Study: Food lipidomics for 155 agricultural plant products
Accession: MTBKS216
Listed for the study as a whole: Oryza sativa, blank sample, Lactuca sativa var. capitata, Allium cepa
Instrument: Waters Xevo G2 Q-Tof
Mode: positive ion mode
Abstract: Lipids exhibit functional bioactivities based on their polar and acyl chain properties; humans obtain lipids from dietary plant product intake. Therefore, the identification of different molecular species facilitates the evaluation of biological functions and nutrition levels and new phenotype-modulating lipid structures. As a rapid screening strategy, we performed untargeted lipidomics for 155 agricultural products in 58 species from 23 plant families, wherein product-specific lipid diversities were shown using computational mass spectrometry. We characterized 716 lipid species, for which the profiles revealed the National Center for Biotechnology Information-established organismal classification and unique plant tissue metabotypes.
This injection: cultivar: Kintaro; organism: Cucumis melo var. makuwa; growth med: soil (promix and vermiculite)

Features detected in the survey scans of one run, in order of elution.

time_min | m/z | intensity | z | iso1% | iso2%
0.06 | 391.276 | 4.2e2 | - | - | -
0.07 | 128.110 | 4.2e2 | - | - | -
0.10 | 170.126 | 7.9e2 | - | - | -
0.10 | 111.096 | 3.7e2 | - | - | -
0.10 | 113.078 | 3.3e2 | - | - | -
0.12 | 169.123 | 3.9e2 | - | - | -
0.12 | 170.132 | 4.2e2 | - | - | -
0.13 | 188.957 | 9.2e2 | - | - | -
0.13 | 146.982 | 4.2e2 | - | - | -
0.13 | 129.105 | 4.0e2 | - | - | -
0.13 | 149.936 | 3.7e2 | - | - | -
0.15 | 190.955 | 4.5e2 | - | - | -
0.16 | 213.181 | 3.9e2 | - | - | -
0.17 | 144.983 | 6.3e2 | - | - | -
0.18 | 128.108 | 3.6e2 | - | - | -
0.19 | 199.168 | 3.7e2 | - | - | -
0.19 | 199.172 | 3.6e2 | - | - | -
0.19 | 147.929 | 6.5e2 | - | - | -
0.20 | 197.003 | 3.5e2 | - | - | -
0.20 | 128.106 | 3.4e2 | - | - | -
0.21 | 190.958 | 5.0e2 | - | - | -
0.21 | 114.090 | 4.4e2 | - | - | -
0.22 | 147.935 | 5.7e2 | - | - | -
0.23 | 774.194 | 5.8e2 | - | - | -
0.23 | 111.093 | 3.6e2 | - | - | -
0.24 | 795.154 | 1.3e3 | 1 | 36 | -
0.24 | 779.167 | 1.2e3 | - | - | -
0.24 | 170.065 | 9.8e2 | - | - | -
0.24 | 203.112 | 8.9e2 | - | - | -
0.24 | 611.156 | 3.5e2 | - | - | -
0.24 | 381.087 | 3.5e2 | - | - | -
0.26 | 365.066 | 1.4e3 | - | - | -
0.26 | 293.048 | 1.4e3 | - | - | -
0.26 | 425.162 | 1.3e3 | - | - | -
0.26 | 118.084 | 1.3e3 | - | - | -
0.26 | 423.137 | 1.2e3 | - | - | -
0.26 | 138.055 | 1.1e3 | - | - | -
0.26 | 425.084 | 1.1e3 | - | - | -
0.26 | 603.185 | 1.1e3 | - | - | -
0.26 | 780.166 | 1.0e3 | - | - | -
0.26 | 801.214 | 8.5e2 | - | - | -
0.26 | 441.149 | 7.9e2 | - | - | -
0.26 | 150.074 | 7.7e2 | - | - | -
0.26 | 207.137 | 6.8e2 | - | - | -
0.26 | 563.201 | 4.2e2 | - | - | -
0.26 | 164.039 | 3.5e2 | - | - | -
0.27 | 235.155 | 1.0e3 | - | - | -
0.27 | 165.052 | 9.4e2 | - | - | -
0.27 | 177.054 | 9.3e2 | - | - | -
0.27 | 305.064 | 7.3e2 | - | - | -
0.27 | 787.199 | 7.1e2 | - | - | -
0.27 | 225.076 | 5.8e2 | - | - | -
0.27 | 247.042 | 5.5e2 | - | - | -
0.27 | 157.087 | 5.4e2 | - | - | -
0.27 | 579.254 | 5.3e2 | - | - | -
0.27 | 189.098 | 5.2e2 | - | - | -
0.27 | 579.225 | 4.4e2 | - | - | -
0.27 | 135.104 | 3.8e2 | - | - | -
0.29 | 181.049 | 1.5e3 | - | - | -
0.29 | 217.073 | 1.1e3 | - | - | -
0.29 | 343.127 | 9.8e2 | - | - | -
0.29 | 211.097 | 5.5e2 | - | - | -
0.29 | 261.024 | 4.3e2 | - | - | -
0.29 | 209.155 | 3.5e2 | - | - | -
0.29 | 140.003 | 3.4e2 | - | - | -
0.30 | 762.362 | 1.2e3 | - | - | -
0.30 | 617.202 | 1.1e3 | - | - | -
0.30 | 182.190 | 9.1e2 | - | - | -
0.30 | 267.118 | 6.5e2 | - | - | -
0.30 | 190.096 | 6.2e2 | - | - | -
0.30 | 549.239 | 6.2e2 | - | - | -
0.30 | 193.143 | 3.7e2 | - | - | -
0.31 | 223.133 | 1.5e3 | - | - | -
0.31 | 565.227 | 1.3e3 | - | - | -
0.31 | 167.108 | 7.2e2 | - | - | -
0.31 | 207.063 | 6.0e2 | - | - | -
0.31 | 235.083 | 5.1e2 | - | - | -
0.31 | 566.224 | 4.5e2 | - | - | -
0.31 | 219.103 | 4.3e2 | - | - | -
0.31 | 295.103 | 4.2e2 | - | - | -
0.31 | 235.140 | 4.1e2 | - | - | -
0.31 | 195.133 | 3.8e2 | - | - | -
0.33 | 197.119 | 1.2e3 | - | - | -
0.33 | 560.336 | 1.1e3 | - | - | -
0.33 | 743.382 | 8.6e2 | - | - | -
0.33 | 644.362 | 7.9e2 | - | - | -
0.33 | 298.096 | 7.4e2 | - | - | -
0.33 | 211.131 | 7.1e2 | - | - | -
0.33 | 155.108 | 6.6e2 | - | - | -
0.33 | 183.107 | 6.6e2 | - | - | -
0.33 | 467.203 | 6.5e2 | - | - | -
0.33 | 207.141 | 5.0e2 | - | - | -
0.33 | 172.131 | 4.3e2 | - | - | -
0.33 | 185.117 | 4.0e2 | - | - | -
0.35 | 229.145 | 9.5e2 | - | - | -
0.35 | 663.373 | 7.3e2 | - | - | -
0.35 | 779.438 | 6.9e2 | - | - | -
0.35 | 661.355 | 6.5e2 | - | - | -
0.35 | 227.153 | 6.2e2 | - | - | -
0.35 | 768.433 | 4.8e2 | - | - | -
